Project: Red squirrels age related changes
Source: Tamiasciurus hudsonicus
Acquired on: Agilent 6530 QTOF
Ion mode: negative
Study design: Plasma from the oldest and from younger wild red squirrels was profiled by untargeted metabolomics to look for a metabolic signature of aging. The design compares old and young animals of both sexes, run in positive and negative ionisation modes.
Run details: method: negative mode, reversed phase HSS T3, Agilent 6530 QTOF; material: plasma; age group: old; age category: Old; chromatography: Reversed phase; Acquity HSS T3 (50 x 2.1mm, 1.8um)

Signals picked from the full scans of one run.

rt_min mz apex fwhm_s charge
25.66 926.556 1.7e3 3 1
25.67 820.554 4.9e3 6 -
25.67 616.527 2.0e3 5 1
25.69 651.476 2.8e3 6 -
25.69 388.253 1.9e3 16 -
25.69 159.948 1.5e3 13 -
25.70 821.556 2.3e3 4 -
25.70 829.639 2.3e3 13 -
25.70 661.505 2.0e3 6 1
25.70 115.955 1.4e3 23 -
25.71 173.929 9.1e3 14 -
25.71 852.491 2.1e3 5 1
25.71 918.554 4.3e3 10 -
25.71 788.560 2.9e3 5 1
25.73 147.927 2.1e3 9 -
25.74 919.556 2.7e3 11 1
25.74 714.544 1.8e3 5 1
25.74 904.539 1.5e3 6 1
25.75 902.592 2.6e3 14 -
25.75 812.545 1.5e3 7 1
25.76 882.622 5.6e3 9 1
25.76 794.569 2.5e3 5 1
25.77 828.493 3.1e3 6 1
25.77 884.605 2.5e3 10 -
25.78 859.535 2.2e3 7 -
25.78 767.603 2.1e3 5 1
25.80 796.550 6.4e3 6 1
25.80 890.567 2.5e3 17 1
25.81 968.580 2.6e3 18 1
25.82 164.921 1.6e3 7 -
25.83 845.631 3.7e3 5 1
25.83 805.636 1.9e3 7 -
25.83 764.556 1.9e3 11 -
25.84 941.604 1.7e3 6 1
25.84 348.948 1.6e3 6 -
25.85 923.647 4.8e3 6 1
25.85 991.634 1.6e3 5 -
25.86 866.627 1.9e3 6 1
25.87 778.575 7.2e3 6 1
25.87 820.590 1.8e3 6 -
25.89 205.838 1.5e3 4 -
25.90 524.317 2.2e3 6 1
25.91 463.376 2.0e3 5 1
25.91 568.344 7.4e3 6 1
25.91 582.323 1.6e3 6 -
25.92 776.560 5.5e3 5 1
25.92 817.642 4.4e3 5 1
25.92 830.595 2.5e3 38 -
25.92 431.365 2.2e3 5 1
25.92 844.560 1.9e3 4 -
25.92 870.625 1.6e3 16 1
25.94 340.203 2.2e3 77 -
25.94 102.943 2.0e3 5 -
25.95 627.477 3.3e3 5 1
25.96 164.921 1.9e3 3 -
25.97 711.594 3.8e3 5 1
25.98 984.568 1.7e3 15 1
25.99 916.583 3.2e3 15 1
25.99 944.570 2.7e3 15 1
26.00 173.926 8.5e3 14 -
26.00 848.596 6.8e3 13 1
26.00 173.958 4.6e3 14 -
26.00 994.598 4.0e3 13 1
26.00 861.597 2.0e3 5 -
26.01 833.586 2.4e3 3 -
26.01 988.577 1.5e3 13 -
26.02 882.623 6.6e3 6 1
26.02 885.556 1.8e3 11 -
26.02 348.952 1.6e3 8 -
26.03 950.612 1.8e3 7 1
26.03 820.596 1.6e3 6 -
26.05 352.915 1.4e3 12 1
26.06 197.808 1.6e3 25 -
26.07 843.654 3.8e3 7 1
26.07 677.491 2.1e3 7 1
26.08 362.946 2.7e3 24 -
26.08 207.836 2.3e3 17 -
26.08 207.923 2.1e3 99 -
26.10 164.915 1.7e3 10 -
26.11 670.599 1.4e3 7 -
26.11 842.628 2.4e3 12 -
26.11 866.627 1.9e3 6 1
26.11 770.570 1.7e3 6 1
26.12 914.603 2.1e3 8 -
26.12 828.652 1.9e3 4 1
26.12 660.572 1.9e3 7 1
26.12 861.586 1.7e3 7 -
26.13 173.957 3.3e3 7 -
26.13 756.550 2.4e3 6 1
26.14 778.576 3.3e3 7 1
26.14 818.627 1.6e3 7 1
26.18 102.934 2.8e3 8 -
26.18 860.607 2.0e3 3 -
26.19 102.953 2.2e3 8 -
26.19 722.525 1.5e3 5 1
26.20 754.577 4.6e3 10 1
26.20 164.918 1.8e3 14 -
26.21 663.521 6.1e3 5 -
26.21 861.555 1.6e3 37 -
26.22 843.642 1.8e3 5 -
26.22 812.566 1.7e3 5 1
26.23 816.608 1.4e3 12 1
26.24 792.611 3.1e3 7 1
26.24 854.642 1.6e3 4 1
26.25 704.558 1.5e3 7 -
26.26 843.658 1.9e3 5 -
26.26 940.616 1.5e3 6 1
26.27 728.560 7.8e3 6 1
26.27 846.623 5.0e3 8 1
26.27 844.649 2.6e3 7 1
26.28 796.553 2.8e3 6 1
26.29 173.928 5.2e3 7 -
26.29 884.626 2.4e3 13 -
26.29 833.522 1.5e3 5 1
26.30 102.940 3.0e3 7 -
26.32 226.978 1.5e3 220 -
26.34 859.552 2.0e3 3 -
26.34 885.584 1.7e3 9 -
26.35 164.921 1.7e3 7 -
26.37 200.859 1.9e3 8 -
26.37 289.919 1.8e3 8 -
26.37 860.550 1.4e3 8 -
26.38 321.211 2.1e3 13 -
26.39 102.939 3.2e3 5 -
26.39 230.871 1.6e3 13 -
26.48 899.647 6.9e3 7 1
26.48 818.628 5.3e3 8 1
26.48 967.633 2.7e3 8 1
26.48 917.603 2.3e3 6 1
26.48 886.610 2.3e3 9 -
26.48 164.924 1.6e3 6 -
26.49 821.632 4.8e3 7 1
26.49 887.587 1.8e3 8 1
26.49 890.617 1.5e3 8 1
26.49 868.640 1.4e3 8 1
26.50 798.564 3.3e3 7 1
26.51 780.590 2.7e3 7 1
26.51 860.539 1.7e3 22 -
26.51 957.603 1.5e3 8 1
26.51 788.534 1.4e3 7 -
26.51 889.615 2.7e3 8 -
26.55 885.552 1.5e3 16 -
26.57 362.946 2.0e3 21 1
26.57 750.534 1.7e3 6 1
26.57 902.610 1.6e3 8 1
26.58 654.560 2.0e3 6 1
26.59 834.624 4.6e3 8 1
26.60 173.929 6.9e3 25 -
26.60 164.915 1.6e3 7 -
26.61 847.646 9.1e3 7 1
26.61 983.620 2.2e3 9 1
26.61 987.631 1.7e3 8 1
26.62 630.560 7.5e3 5 1
26.62 726.534 5.3e3 6 -
26.62 993.650 4.7e3 8 1
26.62 943.621 4.0e3 8 1
26.63 640.589 5.4e3 5 1
26.63 915.633 4.3e3 8 1
26.64 159.947 2.0e3 65 -
26.64 850.646 1.8e3 8 1
26.65 727.536 2.8e3 6 1
26.65 860.680 1.9e3 6 -
26.69 971.660 3.4e3 5 1
26.70 684.615 7.3e3 7 1
26.71 102.939 3.0e3 5 -
26.72 680.574 4.0e3 7 1
26.72 101.024 2.8e3 18 -
26.72 690.604 2.0e3 5 1
26.73 676.586 5.6e3 6 1
26.73 776.550 4.6e3 7 1
26.74 768.565 1.8e3 7 1
26.77 629.491 3.9e3 6 1
26.79 339.201 2.5e3 22 -
26.80 173.926 4.9e3 13 -
26.81 466.308 1.9e3 25 -
26.81 242.943 1.4e3 103 -
26.83 642.560 3.2e3 7 1
26.83 861.629 2.6e3 8 1
26.84 738.535 3.4e3 7 1
26.84 303.898 1.5e3 56 -
26.85 102.953 2.5e3 19 -
26.86 860.633 4.8e3 13 -
26.86 928.624 1.8e3 17 1
26.90 700.601 3.9e3 6 1
26.91 796.577 9.4e3 7 1
26.91 710.632 2.0e3 6 1
26.91 138.895 1.5e3 4 -
26.92 173.957 2.6e3 3 -
26.95 756.589 1.5e3 8 1
26.96 115.955 1.4e3 106 -
26.98 667.308 1.9e3 19 -
27.00 859.536 2.8e3 117 -
27.01 102.933 3.4e3 19 -
27.02 284.878 1.7e3 58 -
27.02 207.925 1.5e3 5 -
27.04 764.550 1.4e3 7 -
27.06 230.871 1.9e3 23 -
27.09 665.536 3.5e3 7 1
27.11 289.919 1.5e3 65 -
27.15 164.919 1.8e3 5 -
27.16 173.927 5.2e3 13 -
27.16 981.650 2.1e3 8 1
27.17 102.942 3.1e3 9 -
27.17 835.647 2.7e3 8 1
27.17 903.631 1.6e3 8 1
27.18 913.661 4.0e3 8 1
27.19 173.930 5.4e3 5 -
27.27 739.625 2.5e3 7 1
27.31 230.871 2.1e3 19 -
27.31 102.939 3.4e3 6 -
27.31 423.421 2.1e3 4 1
27.31 860.540 1.5e3 76 -
27.32 423.423 2.2e3 5 1
27.33 910.653 1.8e3 10 1
27.35 173.927 4.7e3 6 -
27.36 135.897 1.5e3 51 -
27.40 102.940 3.5e3 10 -
27.40 138.893 1.5e3 14 -
27.40 259.871 1.4e3 44 -
27.41 782.502 2.0e3 7 1
27.43 173.929 4.5e3 4 -
27.43 942.635 1.5e3 8 1
27.43 876.627 1.4e3 10 1
27.44 782.509 2.3e3 11 1
27.44 846.663 2.1e3 7 1
27.44 954.643 1.9e3 8 1
27.45 886.654 5.0e3 8 -
27.45 887.636 3.0e3 7 -
27.45 856.686 1.5e3 7 1
27.46 784.577 8.8e3 7 1
27.46 688.602 4.4e3 7 1
27.47 698.632 1.8e3 5 1
27.52 102.933 3.4e3 9 1
27.53 102.953 2.7e3 9 -
27.54 164.923 1.8e3 29 -
27.57 755.555 1.6e3 8 -
27.64 912.669 1.5e3 10 1
27.68 102.939 3.9e3 5 -
27.72 230.872 2.2e3 26 -
27.77 102.934 3.2e3 8 -
27.78 692.620 8.6e3 7 1
27.78 776.571 1.5e3 7 1
27.83 188.903 1.8e3 176 -
27.84 183.856 1.4e3 49 -
27.87 102.933 3.6e3 5 -
27.87 102.953 2.7e3 5 -
27.89 102.942 3.2e3 4 -
27.92 159.947 1.8e3 99 -
27.96 849.662 3.3e3 9 1
27.97 102.953 2.3e3 4 -
27.97 985.638 1.6e3 10 -
27.97 927.679 5.2e3 9 1
27.98 995.665 2.2e3 10 1
27.98 917.650 2.1e3 9 1
27.98 207.923 1.8e3 108 -
28.09 132.869 1.5e3 34 -
28.12 102.943 3.1e3 6 -
28.15 479.320 2.8e3 37 1
28.16 164.922 2.2e3 40 -
28.19 658.592 6.2e3 8 -
28.20 754.566 7.3e3 8 1
28.22 659.595 3.0e3 7 -
28.22 660.592 2.8e3 7 -
28.22 668.620 2.7e3 7 -
28.25 230.874 2.0e3 5 -
28.27 230.871 2.0e3 16 -
28.33 712.646 3.1e3 8 1
28.33 230.871 2.1e3 22 -
28.34 702.617 7.7e3 8 1
28.42 657.524 1.5e3 7 1
28.42 135.897 1.6e3 57 -
28.45 780.580 1.8e3 9 1
28.45 684.608 1.5e3 7 1
28.47 680.620 8.6e3 8 1
28.47 102.953 2.5e3 6 -
28.51 742.536 1.6e3 39 -
28.57 164.921 1.9e3 7 -
28.60 226.978 1.6e3 190 -
28.62 102.944 3.1e3 8 -
28.66 164.920 1.9e3 7 -
28.69 696.608 1.8e3 8 -
28.70 792.578 2.1e3 9 1
28.72 230.874 1.6e3 5 -
28.73 242.943 1.5e3 84 -
28.77 742.536 1.5e3 28 -
28.80 230.872 2.1e3 16 -
28.82 102.944 3.2e3 3 -
28.96 284.878 1.5e3 39 -
28.97 164.923 2.4e3 16 -
29.00 164.920 1.8e3 5 -
29.02 102.945 2.8e3 5 -
29.08 164.924 1.8e3 4 -
29.09 810.531 3.4e3 18 1
29.20 230.871 1.9e3 6 -
29.22 780.582 1.9e3 10 1
29.23 684.608 1.9e3 10 -
29.24 768.578 1.7e3 9 -
29.32 914.687 1.9e3 12 -
29.33 230.873 1.4e3 6 -
29.57 695.639 6.6e3 10 1
29.60 778.588 1.7e3 10 -
29.61 101.024 2.9e3 7 -
29.64 102.943 3.0e3 13 -
29.64 230.872 1.6e3 25 -
29.67 255.232 1.5e3 102 -
29.67 164.923 2.1e3 37 -
29.75 102.953 2.5e3 6 -
29.82 159.946 1.5e3 20 -
29.84 102.944 2.7e3 3 -
29.87 164.923 1.9e3 9 -
